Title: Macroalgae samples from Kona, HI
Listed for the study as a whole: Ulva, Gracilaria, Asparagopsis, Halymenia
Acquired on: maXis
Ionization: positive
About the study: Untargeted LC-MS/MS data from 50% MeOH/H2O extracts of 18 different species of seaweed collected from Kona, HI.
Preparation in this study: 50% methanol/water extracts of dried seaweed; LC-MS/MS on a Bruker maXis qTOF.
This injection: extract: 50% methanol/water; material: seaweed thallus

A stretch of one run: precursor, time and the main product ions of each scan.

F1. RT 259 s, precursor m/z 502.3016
big peaks: [502.301	484.290	236.149]
mid-size peaks: [485.296	381.191	237.152]
small peaks: [486.269	470.309	466.279	144.102	86.098	84.082]

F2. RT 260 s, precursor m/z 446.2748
big peaks: [236.148]
mid-size peaks: [428.264	237.152]
small peaks: [444.266	430.155	427.257	411.260	410.253	410.198	409.188	175.075	86.097]

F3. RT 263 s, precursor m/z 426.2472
big peaks: [339.177]
mid-size peaks: [367.172	340.179	323.183	236.147]
small peaks: [426.249	337.162]

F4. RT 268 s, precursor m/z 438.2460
big peaks: [351.177]
mid-size peaks: [438.243	379.175	355.171	352.182	349.161	335.180	236.149]
small peaks: [405.187	353.192	353.156	350.164	237.111	132.081]

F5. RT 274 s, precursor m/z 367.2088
big peaks: [367.209]
mid-size peaks: [365.194	236.150	107.051]
small peaks: [365.158	349.201	347.179	311.144	305.132	195.099	157.104	121.065	120.079]

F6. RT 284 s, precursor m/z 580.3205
big peaks: [236.149]
mid-size peaks: [562.312	544.304	508.327	440.223	438.225	237.152]
small peaks: [564.314	563.316	560.300	526.337	526.294	509.331	506.311	490.317	488.301	439.229	144.102]

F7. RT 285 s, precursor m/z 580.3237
big peaks: [236.149]
mid-size peaks: [562.314	508.328	438.225	237.152]
small peaks: [564.313	563.316	560.299	544.303	526.337	509.331	506.312	490.317	488.301	440.223	439.228]

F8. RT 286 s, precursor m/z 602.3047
big peaks: [602.305	600.289	515.237	513.222	500.359	479.262	477.247]
mid-size peaks: [543.231	541.218	517.236	516.239	514.222	507.258	498.342	480.267	478.247	461.251	339.178]

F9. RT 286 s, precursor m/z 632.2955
big peaks: [632.295	236.149]
mid-size peaks: [616.285	614.285	596.318	578.306	560.297	524.321	438.227	404.264	237.152]
small peaks: [630.281	615.289	596.274	562.297	547.289	506.312	454.281]

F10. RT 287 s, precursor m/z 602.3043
big peaks: [602.306	515.237	507.257	500.358	479.261	339.178]
mid-size peaks: [543.232	517.236	516.241	513.220	508.260	501.360	489.247	480.265	477.246	463.268	461.252	367.173]

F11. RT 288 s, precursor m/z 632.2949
big peaks: [632.296	236.149]
mid-size peaks: [616.285	614.284	596.322	578.310	560.299	524.321	506.311	454.279	438.226	404.264	237.152]
small peaks: [615.292	596.275	579.307	562.295	440.225]

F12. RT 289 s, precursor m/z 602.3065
big peaks: [602.306	515.238	507.258	500.358	479.262	339.178]
mid-size peaks: [543.233	517.237	516.242	513.224	508.261	501.362	489.246	480.265	463.266	461.252	367.173	325.163]

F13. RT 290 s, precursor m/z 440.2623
big peaks: [353.193]
mid-size peaks: [440.263	381.189	354.196	337.200]
small peaks: [236.151]

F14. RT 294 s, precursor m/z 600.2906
big peaks: [600.292	515.225	513.221	505.241	498.341	477.247]
mid-size peaks: [580.382	543.221	541.217	514.226	511.206	506.246	499.346	479.262	478.249	461.248	339.179	236.149]

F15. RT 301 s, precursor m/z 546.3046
big peaks: [461.251	459.235]
mid-size peaks: [546.304	489.244	487.230	462.254	460.240	445.255	443.238	236.149]
small peaks: [544.311	488.231	471.234	469.219	463.265	446.263]

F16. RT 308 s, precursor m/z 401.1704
big peaks: [365.192]
mid-size peaks: [401.170	367.211	366.197]
small peaks: [363.176	241.104	236.143	179.068	177.091	105.069	93.070]

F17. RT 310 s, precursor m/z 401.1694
big peaks: [365.194]
mid-size peaks: [401.169	366.199	239.121	236.151]
small peaks: [367.203	363.181	349.195	347.183	179.067	93.072]

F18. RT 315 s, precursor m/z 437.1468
big peaks: [401.170	365.193]
mid-size peaks: [437.145	403.167	402.173	366.196	347.183	293.135	215.044	179.067]
small peaks: [363.183	294.139	236.148	217.040	209.113]

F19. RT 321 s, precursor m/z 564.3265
big peaks: [236.149]
mid-size peaks: [564.327	562.314	546.319	510.342	508.326	492.332	237.152]
small peaks: [548.319	547.321	528.355	528.313	512.358	511.346	490.318	475.225	437.251	312.141]

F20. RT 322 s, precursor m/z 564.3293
big peaks: [564.329	492.332	236.149]
mid-size peaks: [548.318	546.319	530.368	512.359	511.347	510.342	493.335	404.265	237.152]
small peaks: [562.313	547.322	528.353	528.309	416.264	312.141]

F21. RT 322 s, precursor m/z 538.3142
big peaks: [290.159	236.149]
mid-size peaks: [538.315	520.303	492.332	484.327	477.247	466.315	450.254	449.251	433.254	358.224]
small peaks: [536.314	485.333	467.318	291.163	237.153	234.133]

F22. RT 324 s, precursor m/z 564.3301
big peaks: [564.330	510.343	236.149]
mid-size peaks: [548.323	546.320	530.369	512.359	511.346	493.334	492.331	404.264	237.153]
small peaks: [547.322	528.348	528.309	494.346	405.266	144.101]

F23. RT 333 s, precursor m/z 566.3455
big peaks: [566.345	512.359	236.149]
mid-size peaks: [550.333	548.335	513.362	495.352	494.348	404.265	237.152]
small peaks: [549.339	530.368	530.325	144.102]

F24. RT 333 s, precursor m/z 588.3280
big peaks: [501.259	493.277	486.379	465.282]
mid-size peaks: [588.326	529.252	503.257	502.262	494.280	487.382	466.286	449.287	447.271	367.172	339.178]
small peaks: [475.267	340.181	236.150]

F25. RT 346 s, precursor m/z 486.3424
big peaks: [486.342	236.148]
mid-size peaks: [484.326	470.347	237.155]
small peaks: [468.329	162.115]

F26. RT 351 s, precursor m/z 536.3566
big peaks: [520.363	449.287	447.271]
mid-size peaks: [536.358	459.271	450.290	448.276	433.293	431.279	236.148	184.072]
small peaks: [534.341	521.367	477.286	475.269	451.297	446.266]

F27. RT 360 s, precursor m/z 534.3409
big peaks: [447.272]
mid-size peaks: [520.365	476.268	475.265	451.302	449.286	448.273	431.277	236.148]
small peaks: [531.309	433.282	432.281]

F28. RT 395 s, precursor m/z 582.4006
big peaks: [523.327	495.332]
mid-size peaks: [582.400	538.407	524.330	496.336	479.336	236.150]
small peaks: [564.388	539.413	525.332	497.334	480.343	347.261]

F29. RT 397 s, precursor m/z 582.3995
big peaks: [524.331	523.326	496.333	495.332]
mid-size peaks: [582.398	564.389	538.412	479.333	347.257	236.148]
small peaks: [525.334	497.342	480.336	365.271]

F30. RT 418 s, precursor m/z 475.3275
big peaks: [236.149]
mid-size peaks: [472.362	456.369	237.153]
small peaks: [473.368	313.273	144.101]

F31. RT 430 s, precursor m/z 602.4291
big peaks: [602.427]
mid-size peaks: [475.382	474.380	364.197	346.184	236.150]
small peaks: [584.419	515.317	457.376	456.367	441.287	365.195	339.193	237.153	162.110]

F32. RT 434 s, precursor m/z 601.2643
big peaks: [601.262]
small peaks: [584.417	541.344	474.375	456.375	441.281	365.198	364.199	346.178	345.022	341.214	320.225	319.226	307.162	288.996	270.983	236.149	200.952]

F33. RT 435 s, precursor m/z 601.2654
big peaks: [601.264]
mid-size peaks: [474.379	364.199	341.209	319.224]
small peaks: [475.373	365.199	346.190	321.238	320.224	301.142	288.996	270.986	236.149]

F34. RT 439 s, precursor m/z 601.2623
big peaks: [601.264]
small peaks: [345.025	288.997	270.986	198.964]

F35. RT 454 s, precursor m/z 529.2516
big peaks: [437.204	198.974]
mid-size peaks: [529.251	438.208]
small peaks: [404.278	216.984]

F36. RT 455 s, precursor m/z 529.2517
big peaks: [529.249	437.205	404.277	198.974]
mid-size peaks: [438.206	405.278]
small peaks: [199.976]

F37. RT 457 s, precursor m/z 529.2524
big peaks: [529.249	437.204	198.974]
mid-size peaks: [438.204	404.277]
small peaks: [405.287	343.220	341.299	124.935]

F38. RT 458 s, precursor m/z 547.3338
big peaks: [269.035	111.044]
mid-size peaks: [545.366	343.219	270.038	251.027	194.999]
small peaks: [252.032]

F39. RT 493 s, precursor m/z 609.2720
big peaks: [609.271	607.252]
mid-size peaks: [592.264	591.255	559.236	550.263	549.250	548.242	547.234	531.241]
small peaks: [607.426	578.249	563.274	560.241	551.260	487.209	475.219	200.950]

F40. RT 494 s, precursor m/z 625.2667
big peaks: [622.029]
mid-size peaks: [625.265	623.031	565.245	540.006	538.257]
small peaks: [566.249	558.017	539.258	477.989]

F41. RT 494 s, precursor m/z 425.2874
big peaks: [425.287]
mid-size peaks: [301.142	184.889]

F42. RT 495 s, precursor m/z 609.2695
big peaks: [609.271	607.255	548.242	547.233]
mid-size peaks: [592.266	591.258	559.233	550.252	549.247	531.239	515.238	503.241	475.210]
small peaks: [579.248	577.257	560.234	476.226	200.952]

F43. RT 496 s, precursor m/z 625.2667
big peaks: [622.029]
mid-size peaks: [625.266	623.032	565.245	540.005	538.257]
small peaks: [566.252	558.017	539.261	521.253	477.989	466.236	393.969]

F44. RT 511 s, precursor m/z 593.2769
big peaks: [593.276]
mid-size peaks: [591.258	534.256	533.256]
small peaks: [590.261	565.282	532.235	531.228	519.230	505.227	492.243	487.260	461.225	460.227	431.182	320.867	185.894	184.889]

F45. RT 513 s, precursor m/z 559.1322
big peaks: [559.133]
small peaks: [377.208	355.071	301.057	184.888	123.042]

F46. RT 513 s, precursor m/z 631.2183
big peaks: [631.221]
mid-size peaks: [587.233	571.206	555.206	527.202]
small peaks: [629.402	588.223	561.135	555.141	553.189	528.219	526.201	523.174	500.219	349.200	327.229	184.889	145.049]

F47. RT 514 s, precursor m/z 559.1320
big peaks: [559.130]
small peaks: [377.202	357.070	346.788	301.059	287.015	216.920]

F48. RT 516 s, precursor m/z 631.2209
big peaks: [631.218]
mid-size peaks: [587.225	555.202	528.213	527.215]
small peaks: [629.435	628.917	588.233	571.203	556.211	543.201	540.175	327.227	184.892]

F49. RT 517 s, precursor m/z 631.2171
big peaks: [631.217]
mid-size peaks: [629.441	587.222	571.198	555.207	528.211]
small peaks: [629.298	628.917	628.411	556.209	527.210	327.229]

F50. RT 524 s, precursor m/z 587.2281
big peaks: [587.229]
mid-size peaks: [545.252	543.234	529.224	513.223	512.217	511.213	485.233	484.223	483.215]
small peaks: [544.241	528.212	527.212	514.232	500.220	487.210	486.241	482.210]

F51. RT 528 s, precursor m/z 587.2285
big peaks: [587.228]
mid-size peaks: [545.263	544.242	543.241	529.225	527.208	513.223	512.212	511.213	483.221	184.888]
small peaks: [546.263	514.233	500.223	486.227	485.230	484.228	482.217]

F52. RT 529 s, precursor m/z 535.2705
big peaks: [535.271]
mid-size peaks: [507.274	282.279	184.888]
small peaks: [508.281	447.215	435.256	434.249	299.305	242.847	80.946]

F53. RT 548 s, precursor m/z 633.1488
big peaks: [633.150]
small peaks: [357.063	356.077	355.067	301.055	184.888	158.962	145.050]

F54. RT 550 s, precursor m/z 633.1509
big peaks: [633.149]
small peaks: [342.770	284.817	184.888]

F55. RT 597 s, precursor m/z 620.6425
big peaks: [540.006	477.989]
mid-size peaks: [558.015	541.007	475.993	455.986	415.971	413.977	393.972]
small peaks: [457.985	353.956	351.961	333.947	331.956	289.944	287.948	284.815	125.991]

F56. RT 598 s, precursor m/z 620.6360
big peaks: [540.007	477.989]
mid-size peaks: [558.016	541.009	475.994	455.990	415.973	413.976	393.971	331.953	289.942]
small peaks: [478.989	457.984	353.958	351.965	333.949	287.948	269.937]

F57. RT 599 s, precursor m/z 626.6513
big peaks: [624.032	623.035	190.901]
mid-size peaks: [625.028	559.016	542.017	541.011]
small peaks: [478.988	393.973	332.959	331.952	287.942	284.817	184.890]

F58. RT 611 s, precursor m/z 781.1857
big peaks: [781.187]
small peaks: [400.723	357.066	343.774	342.773	299.064	284.814	283.049	216.919	190.899	80.946]

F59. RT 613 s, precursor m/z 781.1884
big peaks: [781.187]
small peaks: [357.069	356.072	355.068	347.095	342.772	284.815	282.816	226.954	80.949]

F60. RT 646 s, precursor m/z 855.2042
big peaks: [855.209]
mid-size peaks: [226.951	216.921	158.965]
small peaks: [355.073	299.064	218.920]
